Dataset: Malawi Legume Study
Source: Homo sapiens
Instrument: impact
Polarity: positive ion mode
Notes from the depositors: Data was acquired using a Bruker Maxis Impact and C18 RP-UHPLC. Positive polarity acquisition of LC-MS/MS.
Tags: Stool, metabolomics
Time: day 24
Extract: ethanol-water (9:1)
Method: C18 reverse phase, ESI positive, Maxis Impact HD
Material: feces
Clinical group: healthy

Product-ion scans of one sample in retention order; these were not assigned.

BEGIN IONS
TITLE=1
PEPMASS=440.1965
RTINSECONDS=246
145.029 118
177.055 999
178.058 200
258.134 53
273.070 42
307.112 55
326.116 41
344.157 43
END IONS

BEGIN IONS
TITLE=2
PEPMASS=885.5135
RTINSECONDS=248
158.990 88
183.061 91
206.121 105
251.155 108
288.924 95
289.102 105
296.181 142
343.166 206
447.058 132
447.140 118
462.995 108
468.138 95
492.220 155
504.137 125
505.591 108
510.246 108
511.276 111
534.234 118
556.476 98
614.253 108
617.334 98
619.098 98
619.343 111
622.032 219
623.675 91
635.341 246
636.352 192
660.734 128
734.189 111
760.416 253
761.437 307
776.096 105
800.432 111
842.068 118
883.520 196
885.514 999
END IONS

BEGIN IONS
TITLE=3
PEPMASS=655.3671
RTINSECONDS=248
107.046 94
148.070 117
150.092 338
165.021 100
166.086 134
168.104 281
177.056 200
184.078 117
221.156 137
231.147 277
231.960 107
241.011 94
273.159 187
274.170 140
275.116 107
275.143 137
291.124 114
291.172 999
291.213 110
292.173 281
293.182 681
301.127 100
327.887 120
382.027 130
425.192 160
497.020 120
541.252 104
552.780 117
554.885 134
609.236 140
609.332 632
610.100 127
610.336 137
611.337 194
624.478 107
653.336 114
END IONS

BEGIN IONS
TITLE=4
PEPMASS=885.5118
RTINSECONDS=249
177.061 85
197.019 69
235.110 80
309.062 69
329.869 72
332.828 69
343.171 184
347.127 85
349.433 88
351.093 93
357.227 80
381.875 83
391.726 69
397.239 104
424.416 93
484.938 69
486.205 75
510.264 123
511.266 85
530.040 69
544.984 102
547.686 93
553.268 77
635.348 302
636.360 115
665.838 75
721.765 69
737.794 69
743.433 72
744.097 88
757.024 80
760.429 232
798.232 96
822.112 75
881.402 192
885.507 999
END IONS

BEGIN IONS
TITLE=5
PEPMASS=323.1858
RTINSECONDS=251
85.101 73
97.991 134
115.954 52
123.119 75
137.098 58
153.110 84
172.986 75
179.017 90
185.026 58
186.920 49
189.050 84
191.045 87
246.148 73
247.033 145
247.131 78
258.190 96
261.147 61
263.054 70
276.904 61
277.214 52
279.096 49
291.135 61
301.108 87
314.156 75
321.196 49
323.181 999
END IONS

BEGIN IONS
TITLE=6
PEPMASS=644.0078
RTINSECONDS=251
84.079 46
126.089 55
147.027 47
177.053 102
181.048 49
256.059 46
275.119 47
280.084 67
280.113 44
317.129 51
325.107 56
332.108 51
346.089 49
355.101 56
359.157 65
371.122 69
371.198 53
397.089 60
417.871 60
420.263 51
441.474 47
446.684 44
504.069 58
517.358 46
519.151 49
559.977 65
565.200 46
567.329 62
580.271 53
595.350 106
609.013 49
629.006 46
641.328 53
641.506 60
642.366 77
644.010 999
END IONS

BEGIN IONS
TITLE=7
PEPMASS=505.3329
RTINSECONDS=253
84.078 51
86.038 60
86.098 37
121.101 40
126.092 58
140.119 62
147.117 55
196.054 47
201.160 40
209.940 44
219.170 58
263.061 47
270.923 65
271.013 37
288.125 42
291.150 46
352.039 51
369.340 37
376.044 51
379.049 42
382.133 42
389.074 42
400.164 37
403.083 40
436.671 44
444.313 81
447.239 40
447.296 42
455.103 39
467.131 62
470.202 40
477.018 44
483.220 46
484.293 44
486.166 51
505.334 999
END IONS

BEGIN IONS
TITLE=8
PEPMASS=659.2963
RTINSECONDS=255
89.107 94
133.966 115
144.983 91
159.032 91
177.056 999
178.061 127
183.061 79
201.131 79
236.036 73
241.028 91
242.128 103
262.024 109
276.146 73
277.225 73
284.069 121
318.125 91
323.015 85
325.115 182
345.917 94
381.113 79
404.098 97
415.122 85
416.456 94
437.969 82
439.189 100
449.984 121
453.076 76
468.091 88
542.179 82
559.876 124
562.006 94
586.914 88
607.898 79
617.875 91
622.029 200
651.007 88
END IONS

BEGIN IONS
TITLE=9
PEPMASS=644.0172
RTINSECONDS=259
131.049 520
136.999 541
137.060 562
147.042 728
149.096 500
165.049 520
166.092 479
177.056 666
183.088 583
215.001 500
219.007 479
237.156 479
247.984 500
255.134 500
264.073 520
277.086 479
291.074 500
314.163 541
335.136 520
337.981 541
344.151 500
353.077 479
367.181 999
393.065 562
399.663 708
409.020 666
431.232 479
462.940 583
520.404 728
520.885 541
526.225 603
567.179 520
599.185 749
602.025 562
628.788 520
640.991 666
END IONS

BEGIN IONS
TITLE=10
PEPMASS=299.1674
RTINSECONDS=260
81.073 68
83.085 77
89.049 74
118.977 108
142.131 61
173.013 80
183.023 86
192.019 71
207.051 68
208.967 83
210.011 58
211.191 58
219.048 55
220.021 61
228.137 55
235.089 80
246.092 92
248.950 55
252.013 80
253.001 55
253.171 68
254.931 61
255.253 55
257.260 61
258.120 61
261.185 55
264.942 77
268.952 49
268.974 71
271.876 83
274.069 95
276.986 52
282.124 52
297.217 65
297.276 61
299.166 999
END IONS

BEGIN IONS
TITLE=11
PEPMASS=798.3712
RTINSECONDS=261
115.967 61
175.037 69
180.102 173
205.044 63
275.181 60
309.137 58
312.076 74
313.089 54
337.094 74
339.135 80
352.114 61
377.108 67
389.170 61
419.023 65
446.179 56
450.915 60
467.082 61
475.984 58
504.211 108
506.188 86
506.213 108
546.118 65
576.451 69
622.018 113
629.289 86
640.788 65
641.257 69
653.750 56
661.308 61
673.290 233
674.313 74
761.999 56
762.359 60
766.109 56
769.193 61
798.371 999
END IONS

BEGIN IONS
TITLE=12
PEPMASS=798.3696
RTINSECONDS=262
150.094 202
180.108 349
181.097 140
199.996 96
259.962 123
286.175 92
337.119 157
339.134 212
348.162 116
373.981 99
388.039 99
407.040 106
415.158 116
439.030 144
445.172 99
462.193 181
464.519 127
464.969 113
504.206 106
506.192 113
509.225 96
512.116 110
608.223 103
629.303 263
630.302 161
631.692 103
670.153 178
673.305 445
674.283 120
704.649 110
718.488 106
735.508 133
739.095 113
755.735 103
794.575 96
798.369 999
END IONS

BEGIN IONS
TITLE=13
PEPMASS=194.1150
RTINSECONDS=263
101.936 64
102.969 64
107.050 158
109.960 74
135.045 396
146.066 71
152.092 97
155.100 158
170.007 122
176.066 139
191.071 68
194.119 999
END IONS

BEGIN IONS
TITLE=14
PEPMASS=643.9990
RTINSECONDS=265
177.051 148
197.982 97
206.081 85
206.123 69
217.047 75
249.024 87
254.912 75
291.136 72
313.208 94
329.959 91
338.126 78
345.187 94
347.131 75
358.019 91
384.686 100
391.185 72
400.124 81
449.018 85
449.703 87
473.466 100
479.104 100
499.088 87
518.015 91
534.031 78
543.302 91
558.321 72
562.582 85
567.682 81
571.707 78
583.221 91
585.215 85
623.249 91
636.247 72
641.009 160
641.395 81
644.009 999
END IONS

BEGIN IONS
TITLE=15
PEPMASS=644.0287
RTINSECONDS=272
118.995 440
123.058 406
136.075 474
189.086 711
213.092 389
215.165 406
219.084 389
229.042 440
277.042 406
304.961 389
307.060 440
337.105 406
343.203 423
368.114 440
374.152 440
374.822 423
381.662 406
382.675 423
390.478 389
402.175 525
484.159 474
497.238 406
507.472 440
528.532 423
541.085 389
541.213 440
548.849 576
572.833 474
599.197 406
601.183 440
602.024 999
605.090 440
606.285 643
617.714 457
641.002 389
641.729 677
END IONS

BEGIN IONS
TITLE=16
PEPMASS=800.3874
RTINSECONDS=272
168.103 94
172.041 44
177.052 90
213.014 42
297.159 47
304.817 49
339.136 83
344.172 71
347.106 72
365.115 96
416.157 46
438.147 50
469.256 53
472.191 55
490.197 49
493.976 44
507.778 47
514.605 44
534.217 77
538.527 77
569.244 44
569.269 49
597.275 76
615.267 49
616.289 116
621.550 58
644.008 44
657.299 78
675.319 71
702.778 42
755.670 53
782.383 58
796.445 65
797.241 47
798.378 80
800.383 999
END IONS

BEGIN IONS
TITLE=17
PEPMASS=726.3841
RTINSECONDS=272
85.064 100
109.107 110
177.058 189
198.120 110
212.134 182
218.047 113
227.075 117
228.199 120
258.917 110
283.056 127
303.170 144
309.126 189
312.175 220
343.171 209
344.168 130
393.130 172
395.095 113
402.178 120
416.199 127
455.995 113
458.230 106
465.210 117
508.206 117
535.085 106
540.573 113
541.291 137
542.278 106
556.405 120
565.291 179
577.131 100
602.318 106
666.362 137
672.600 106
690.361 124
723.488 137
726.387 999
END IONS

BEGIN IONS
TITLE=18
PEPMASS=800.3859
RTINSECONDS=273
126.090 39
147.045 49
150.089 36
168.103 48
180.102 110
306.929 38
337.125 49
339.136 44
344.167 66
347.114 46
358.923 38
365.115 53
367.146 39
370.159 44
416.161 56
470.159 39
472.186 58
490.197 61
498.888 38
508.215 47
509.217 38
571.289 42
615.271 37
629.300 47
657.301 81
675.312 60
740.361 39
781.982 42
782.366 49
783.398 44
784.371 36
796.307 60
796.365 40
797.341 43
798.431 44
800.388 999
END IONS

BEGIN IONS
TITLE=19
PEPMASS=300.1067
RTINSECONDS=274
153.062 8
162.039 8
164.053 21
181.056 7
191.039 8
194.027 7
202.069 30
203.078 33
204.076 6
209.051 156
210.054 27
244.115 18
272.110 34
300.106 999
END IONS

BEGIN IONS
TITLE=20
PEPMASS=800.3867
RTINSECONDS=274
177.054 66
180.103 132
248.112 65
295.124 53
305.095 107
323.101 153
336.110 121
337.125 55
339.134 88
343.169 59
344.172 147
347.106 85
365.114 135
383.126 115
400.157 69
444.205 79
446.206 60
469.257 76
490.199 81
508.205 52
550.221 59
582.139 56
583.252 68
598.279 52
615.286 91
629.299 71
639.271 63
658.296 69
668.088 53
675.313 143
675.748 71
740.362 59
740.407 62
759.959 59
782.378 55
800.391 999
END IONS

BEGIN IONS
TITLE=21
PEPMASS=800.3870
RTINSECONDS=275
168.106 104
180.106 84
293.187 164
329.096 80
339.041 72
339.074 77
339.140 125
340.149 154
344.166 135
347.117 109
365.125 125
383.121 109
384.134 77
454.966 72
469.073 118
469.263 97
472.178 113
487.138 109
490.197 138
491.217 75
508.206 101
528.323 94
533.655 72
540.153 75
595.296 72
597.266 89
615.292 82
629.298 72
643.055 82
675.310 140
704.249 72
720.456 75
746.890 84
778.978 84
782.369 97
800.386 999
END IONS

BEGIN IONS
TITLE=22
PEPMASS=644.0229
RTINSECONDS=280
136.009 534
163.146 534
177.054 999
184.076 720
251.178 581
283.133 627
296.174 604
303.076 511
345.991 674
349.019 558
366.047 581
366.947 534
367.762 534
381.164 558
429.119 627
460.838 674
475.323 813
484.970 627
494.290 581
518.783 674
525.756 511
529.023 743
542.002 581
563.002 883
580.022 511
584.711 534
601.293 906
602.021 883
603.067 558
611.596 511
611.901 767
615.453 511
623.091 627
630.324 511
630.636 581
640.984 767
END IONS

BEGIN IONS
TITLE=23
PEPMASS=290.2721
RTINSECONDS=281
75.063 105
97.068 67
112.994 73
113.025 63
123.117 82
132.908 92
178.937 63
185.127 60
191.032 89
197.038 54
214.071 95
224.062 79
230.236 54
235.135 79
242.247 124
243.248 54
248.018 86
250.066 76
253.022 76
266.045 76
268.877 54
276.198 63
277.197 63
282.937 111
288.300 51
290.272 999
END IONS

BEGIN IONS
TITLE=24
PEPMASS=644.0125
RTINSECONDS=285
122.108 69
145.999 58
151.093 74
171.019 58
215.021 63
235.917 63
237.033 54
243.026 51
280.097 72
309.367 51
310.031 56
313.038 78
337.986 65
399.174 74
407.374 80
442.827 51
451.893 67
452.987 58
484.857 78
504.239 51
517.064 65
530.366 54
574.339 74
583.741 63
597.026 63
598.425 67
602.020 87
616.434 54
622.024 51
622.533 60
626.521 56
641.026 130
641.945 87
642.384 92
642.503 85
644.009 999
END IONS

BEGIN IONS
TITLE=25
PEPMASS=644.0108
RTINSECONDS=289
106.050 82
154.993 74
173.095 91
224.075 77
233.060 88
240.883 109
248.144 94
266.102 68
267.003 68
267.065 80
275.030 68
297.099 68
297.188 68
312.054 82
327.035 85
328.026 100
339.705 97
345.144 74
370.247 77
395.182 71
398.846 94
408.783 91
419.191 71
422.029 80
451.701 77
461.936 82
469.226 85
478.524 94
497.369 80
512.980 82
531.031 97
561.464 88
565.889 77
603.040 77
642.212 136
644.012 999
END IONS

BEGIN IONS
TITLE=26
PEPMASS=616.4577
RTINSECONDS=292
185.950 213
204.977 224
208.967 209
212.915 540
225.939 312
226.915 206
228.911 441
232.920 305
241.943 294
243.942 874
245.938 691
246.923 521
247.933 683
254.926 301
265.945 242
267.939 500
269.939 580
274.932 217
285.951 261
287.948 231
288.934 231
289.943 430
290.927 345
309.954 386
311.956 330
329.960 360
331.957 382
334.936 294
351.961 268
393.978 441
413.982 525
455.992 334
475.990 283
477.987 466
539.999 999
558.013 305
END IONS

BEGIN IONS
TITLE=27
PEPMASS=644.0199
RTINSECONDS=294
152.937 415
167.034 528
177.049 415
196.971 622
209.021 415
224.087 434
229.003 396
271.086 415
285.015 622
321.208 622
339.042 471
357.270 434
370.311 584
375.057 434
377.785 396
383.336 528
427.357 434
433.013 415
442.838 452
443.117 678
449.210 603
469.027 434
472.253 566
513.139 566
515.016 566
529.991 509
552.891 698
575.715 471
575.957 434
584.143 509
600.005 415
625.087 396
625.944 471
629.787 415
639.030 415
640.994 999
END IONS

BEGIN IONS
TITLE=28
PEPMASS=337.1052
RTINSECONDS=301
139.032 55
143.003 84
145.031 44
157.099 53
177.057 42
181.018 40
198.029 75
204.890 77
217.077 40
269.022 38
276.140 62
286.085 51
313.205 129
335.218 42
337.104 999
END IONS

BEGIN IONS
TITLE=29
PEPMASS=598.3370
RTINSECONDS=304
153.128 49
162.056 488
163.064 86
190.050 383
191.057 48
208.062 999
209.067 228
227.142 41
253.012 42
337.251 47
355.268 236
356.265 75
366.063 40
424.874 42
437.189 81
470.270 62
480.966 42
507.217 40
507.908 46
595.333 40
598.329 50
END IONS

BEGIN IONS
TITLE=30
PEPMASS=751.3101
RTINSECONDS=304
133.104 74
177.055 66
189.907 60
238.884 71
243.191 80
295.920 85
310.065 66
337.017 60
343.189 91
421.091 63
428.157 66
429.686 69
437.139 93
437.195 999
438.203 118
443.014 74
446.855 71
463.225 63
463.329 69
466.903 85
497.143 71
536.914 63
549.071 80
555.126 63
557.985 66
581.206 66
625.975 63
629.002 118
647.460 63
674.085 63
681.116 102
687.693 66
688.012 66
690.941 77
703.025 85
715.491 66
END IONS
